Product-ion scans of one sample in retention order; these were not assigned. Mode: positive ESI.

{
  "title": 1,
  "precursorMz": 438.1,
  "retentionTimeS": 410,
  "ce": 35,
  "mass": [428.8,421.0,420.0,419.1,408.1,405.9,401.4,377.3,374.0,371.3,358.0,357.4,351.2,347.7,343.9,343.2,334.4,308.2,303.2,291.1,276.2,275.2,274.4,272.1,262.1,196.2,195.3,162.2],
  "y": [100,9,15,53,10,5,6,6,5,8,42,12,6,7,9,8,6,19,19,13,13,15,7,5,6,13,6,5]
}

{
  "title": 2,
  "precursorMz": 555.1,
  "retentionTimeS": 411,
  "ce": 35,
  "mass": [540.1,538.7,537.3,523.9,519.2,511.2,504.4,495.3,489.2,479.2,470.9,466.9,458.7,439.2,422.3,409.3,407.1,393.2,381.3,357.7,352.1,345.9,338.4,327.4,315.4,313.2,241.2,225.0],
  "y": [31,26,100,13,15,18,24,11,10,16,21,12,25,27,12,17,12,10,9,30,22,20,23,13,13,15,12,16]
}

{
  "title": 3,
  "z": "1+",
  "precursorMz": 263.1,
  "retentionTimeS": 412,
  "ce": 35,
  "mass": [146.2,129.2,118.2],
  "y": [68,1,100]
}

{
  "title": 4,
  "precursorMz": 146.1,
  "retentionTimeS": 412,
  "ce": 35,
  "mass": [129.1,117.3,104.3,101.2,98.3,87.2,81.2,75.2,61.3,55.4],
  "y": [100,2,1,53,30,34,7,1,3,2]
}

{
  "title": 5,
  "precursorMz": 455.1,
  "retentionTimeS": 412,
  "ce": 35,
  "mass": [445.8,438.4,437.8,436.9,434.2,425.1,422.2,419.0,408.8,393.2,392.4,391.1,380.3,357.2,350.9,349.2,326.1,325.3,323.1,321.1,310.1,309.2,307.2,293.2,275.1,269.1,263.1,247.1],
  "y": [3,4,4,57,6,3,2,14,4,6,4,3,4,5,3,7,6,2,4,100,4,3,2,10,2,4,9,4]
}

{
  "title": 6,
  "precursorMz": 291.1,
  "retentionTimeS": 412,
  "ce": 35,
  "mass": [273.1,272.4,255.2,229.1,146.1,129.3,101.2,98.3],
  "y": [16,1,2,4,100,4,2,1]
}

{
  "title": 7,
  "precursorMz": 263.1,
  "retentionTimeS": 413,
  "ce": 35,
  "mass": [245.2,146.1,129.2,118.2],
  "y": [2,66,1,100]
}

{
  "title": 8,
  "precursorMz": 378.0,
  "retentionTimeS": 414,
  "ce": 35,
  "mass": [309.9,308.1],
  "y": [100,1]
}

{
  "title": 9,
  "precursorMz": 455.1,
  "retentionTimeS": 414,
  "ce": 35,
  "mass": [446.6,437.8,437.0,419.1,409.9,409.1,404.1,393.0,392.4,391.0,380.1,366.7,350.9,349.4,348.8,341.2,331.1,321.2,319.0,310.1,307.0,293.3,269.1,263.1,262.1,247.3,246.6,210.8],
  "y": [3,4,100,17,6,3,3,8,3,3,1,2,5,3,9,3,1,28,7,6,2,3,3,5,2,1,4,2]
}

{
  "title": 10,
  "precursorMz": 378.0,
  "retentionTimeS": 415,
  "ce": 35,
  "mass": [309.9,308.1],
  "y": [100,2]
}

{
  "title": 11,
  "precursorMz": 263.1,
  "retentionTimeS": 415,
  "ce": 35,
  "mass": [245.1,244.2,217.1,146.1,118.2],
  "y": [4,1,1,80,100]
}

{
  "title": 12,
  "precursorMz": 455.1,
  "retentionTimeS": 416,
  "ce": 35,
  "mass": [437.0,436.3,418.9,411.0,409.0,394.7,392.8,380.3,351.3,350.6,349.0,331.0,326.1,323.2,321.2,319.2,311.2,310.1,306.9,305.1,293.2,263.1,244.8,202.9],
  "y": [100,10,11,2,1,3,5,2,3,3,11,1,4,2,11,2,1,2,3,1,2,5,2,1]
}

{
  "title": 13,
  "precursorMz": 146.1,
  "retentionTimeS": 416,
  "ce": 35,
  "mass": [129.2,117.3,101.2,98.2,87.2,81.3,75.3,61.3,55.4],
  "y": [100,2,54,28,34,9,1,3,2]
}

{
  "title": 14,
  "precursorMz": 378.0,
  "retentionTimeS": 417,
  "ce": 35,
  "mass": [309.9],
  "y": [100]
}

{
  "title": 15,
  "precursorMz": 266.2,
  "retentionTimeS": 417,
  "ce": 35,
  "mass": [257.8,251.0,249.1,248.3,239.3,238.0,236.1,230.2,223.1,220.5,219.8,207.2,204.2,202.1,192.2,174.1,170.1,167.2,166.3,149.2,148.2,147.0,145.3,137.3,121.3,120.2,119.2,118.4],
  "y": [1,1,100,37,1,34,2,3,2,4,3,1,2,19,2,2,2,3,3,3,3,7,2,1,10,13,4,3]
}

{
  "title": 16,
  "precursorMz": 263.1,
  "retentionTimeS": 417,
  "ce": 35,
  "mass": [245.0,231.1,217.1,201.1,173.1,146.1,134.1,118.3,87.4],
  "y": [10,1,4,2,1,61,1,100,1]
}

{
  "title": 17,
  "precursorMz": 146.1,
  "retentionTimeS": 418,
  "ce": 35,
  "mass": [129.1,117.3,101.2,98.3,87.2,81.2,72.3,61.3,55.5],
  "y": [100,1,55,29,34,8,1,2,2]
}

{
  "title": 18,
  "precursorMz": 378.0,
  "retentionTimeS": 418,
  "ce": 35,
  "mass": [309.9,308.2],
  "y": [100,1]
}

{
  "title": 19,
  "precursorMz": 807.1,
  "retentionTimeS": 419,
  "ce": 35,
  "mass": [653.1,643.8,614.7,614.0,599.8,481.9,471.1,467.5,460.0,391.5,278.8,241.2],
  "y": [40,55,100,59,9,39,55,21,13,10,23,48]
}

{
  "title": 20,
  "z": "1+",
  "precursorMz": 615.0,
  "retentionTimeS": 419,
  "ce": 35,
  "mass": [422.9,407.0,404.9,361.0,316.9],
  "y": [100,2,16,1,1]
}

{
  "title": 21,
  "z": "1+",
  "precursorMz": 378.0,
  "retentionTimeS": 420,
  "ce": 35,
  "mass": [309.9,308.1],
  "y": [100,1]
}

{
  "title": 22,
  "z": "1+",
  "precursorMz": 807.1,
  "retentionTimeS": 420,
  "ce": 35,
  "mass": [789.5,788.7,770.9,674.2,614.9,512.1,479.3,422.7,407.2,379.9],
  "y": [24,15,40,21,100,26,30,37,30,28]
}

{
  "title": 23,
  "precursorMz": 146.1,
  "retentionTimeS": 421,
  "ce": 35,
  "mass": [129.1,117.3,104.2,102.3,101.1,98.2,87.3,81.3,75.2,61.3,56.5,55.4],
  "y": [100,1,1,1,58,31,35,8,1,3,1,2]
}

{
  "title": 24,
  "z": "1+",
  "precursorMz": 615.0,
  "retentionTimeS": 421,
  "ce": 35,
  "mass": [422.9,407.1,404.9,317.0],
  "y": [100,1,16,2]
}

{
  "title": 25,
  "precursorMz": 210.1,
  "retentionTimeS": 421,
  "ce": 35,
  "mass": [192.9,175.0],
  "y": [100,6]
}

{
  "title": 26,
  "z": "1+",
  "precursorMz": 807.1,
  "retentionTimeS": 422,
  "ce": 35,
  "mass": [790.2,787.7,722.1,675.4,615.0,609.3,462.7],
  "y": [43,70,100,64,38,96,70]
}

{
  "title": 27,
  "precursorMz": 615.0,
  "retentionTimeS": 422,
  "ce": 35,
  "mass": [422.9,407.0,405.0,316.9],
  "y": [100,1,14,1]
}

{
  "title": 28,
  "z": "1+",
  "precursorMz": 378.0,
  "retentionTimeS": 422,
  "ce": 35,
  "mass": [309.9],
  "y": [100]
}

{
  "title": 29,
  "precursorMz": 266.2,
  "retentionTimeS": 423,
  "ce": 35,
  "mass": [257.2,250.6,249.0,248.1,242.6,238.9,238.0,236.1,234.8,231.2,224.1,223.2,222.2,221.2,220.2,209.0,207.3,204.3,202.1,196.1,182.7,174.0,166.3,161.3,153.4,137.1,120.3,118.1],
  "y": [4,10,39,48,4,10,100,4,4,4,4,4,4,5,11,6,6,4,52,3,5,14,9,4,3,13,3,3]
}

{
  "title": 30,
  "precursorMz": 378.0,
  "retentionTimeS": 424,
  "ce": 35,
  "mass": [309.9,308.1],
  "y": [100,2]
}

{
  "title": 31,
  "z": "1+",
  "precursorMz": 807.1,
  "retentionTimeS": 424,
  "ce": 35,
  "mass": [788.9,689.9,615.1,609.2,607.5,288.4],
  "y": [56,99,100,91,67,79]
}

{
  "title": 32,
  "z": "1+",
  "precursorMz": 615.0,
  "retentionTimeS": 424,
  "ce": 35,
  "mass": [422.9,405.0,361.0,316.9],
  "y": [100,17,2,1]
}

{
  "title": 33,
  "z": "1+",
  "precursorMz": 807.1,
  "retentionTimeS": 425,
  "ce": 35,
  "mass": [789.5,788.5,632.1,631.5,615.1,614.5,612.4,578.3,548.2],
  "y": [100,13,16,49,60,22,14,24,35]
}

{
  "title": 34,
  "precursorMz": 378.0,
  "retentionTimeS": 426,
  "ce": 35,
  "mass": [309.9,308.1],
  "y": [100,1]
}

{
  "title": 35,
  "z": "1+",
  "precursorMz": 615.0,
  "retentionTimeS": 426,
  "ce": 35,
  "mass": [422.9,405.0,361.0],
  "y": [100,16,2]
}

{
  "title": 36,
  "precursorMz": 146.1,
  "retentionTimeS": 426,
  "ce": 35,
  "mass": [129.1,117.2,101.2,98.2,87.2,81.2,61.3,55.5],
  "y": [100,2,59,28,36,8,3,1]
}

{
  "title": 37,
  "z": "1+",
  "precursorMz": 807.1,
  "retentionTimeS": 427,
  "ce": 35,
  "mass": [727.3,614.9,612.2,609.0,604.0,541.4,405.0,352.0,308.9],
  "y": [30,100,42,16,40,24,17,16,22]
}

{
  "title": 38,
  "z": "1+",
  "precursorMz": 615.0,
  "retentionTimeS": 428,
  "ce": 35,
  "mass": [422.9,404.9],
  "y": [100,14]
}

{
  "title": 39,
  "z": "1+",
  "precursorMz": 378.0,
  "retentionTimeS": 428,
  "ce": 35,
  "mass": [309.9,308.1],
  "y": [100,1]
}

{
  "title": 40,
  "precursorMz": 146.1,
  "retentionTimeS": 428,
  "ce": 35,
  "mass": [129.1,117.3,104.3,101.2,98.2,87.2,81.3,75.1,61.3,55.4],
  "y": [100,2,1,51,30,28,7,2,2,2]
}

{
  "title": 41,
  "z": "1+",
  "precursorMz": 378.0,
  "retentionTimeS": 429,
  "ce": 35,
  "mass": [309.9,308.0],
  "y": [100,1]
}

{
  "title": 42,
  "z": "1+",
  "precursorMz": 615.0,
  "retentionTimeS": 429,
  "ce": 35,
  "mass": [422.9,404.9,316.7],
  "y": [100,18,1]
}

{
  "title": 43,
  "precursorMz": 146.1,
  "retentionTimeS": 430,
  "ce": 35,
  "mass": [129.1,117.3,101.2,100.4,98.2,87.2,81.3,72.2,61.4,56.3],
  "y": [100,2,47,5,29,30,7,1,2,1]
}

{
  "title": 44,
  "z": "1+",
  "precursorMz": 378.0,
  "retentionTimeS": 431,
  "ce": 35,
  "mass": [309.9,308.1],
  "y": [100,1]
}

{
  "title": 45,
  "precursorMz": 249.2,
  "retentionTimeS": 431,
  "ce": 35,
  "mass": [231.1,191.1,175.2,174.6,173.2,172.5,135.2,133.2,118.3,117.2,116.6,115.3,114.7,113.7,104.3,101.3,100.5,86.3],
  "y": [8,1,5,3,100,23,1,1,1,12,3,19,16,1,3,5,2,1]
}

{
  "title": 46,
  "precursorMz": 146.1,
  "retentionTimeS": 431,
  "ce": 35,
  "mass": [129.1,117.3,104.2,101.2,100.3,98.2,87.2,81.3,75.2,61.4,55.4],
  "y": [100,1,1,52,4,31,35,8,1,3,3]
}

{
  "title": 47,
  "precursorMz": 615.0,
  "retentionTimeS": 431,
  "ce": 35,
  "mass": [422.9,405.0,361.1,317.0],
  "y": [100,17,1,1]
}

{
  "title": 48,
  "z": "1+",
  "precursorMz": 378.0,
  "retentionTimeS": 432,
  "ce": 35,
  "mass": [309.9,307.9],
  "y": [100,1]
}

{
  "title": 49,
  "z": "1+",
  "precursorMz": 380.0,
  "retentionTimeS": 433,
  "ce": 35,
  "mass": [311.9],
  "y": [100]
}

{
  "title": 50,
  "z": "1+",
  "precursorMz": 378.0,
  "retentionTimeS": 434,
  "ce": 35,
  "mass": [309.9],
  "y": [100]
}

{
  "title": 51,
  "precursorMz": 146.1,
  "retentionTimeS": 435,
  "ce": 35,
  "mass": [129.1,117.2,101.2,100.4,98.2,87.3,81.2,75.4,72.3,61.3,56.4,55.4],
  "y": [100,1,45,6,30,31,7,1,1,3,1,2]
}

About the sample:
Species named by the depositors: Arabidopsis thaliana
MS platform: LTQ-FT (Thermo Fisher Scientific)
This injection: isolate: KDRI2022_SE20_AT0001; tissue: leaf; organism: Arabidopsis thaliana
Title: Arabidopsis thaliana leaf metabolite analysis for a software test
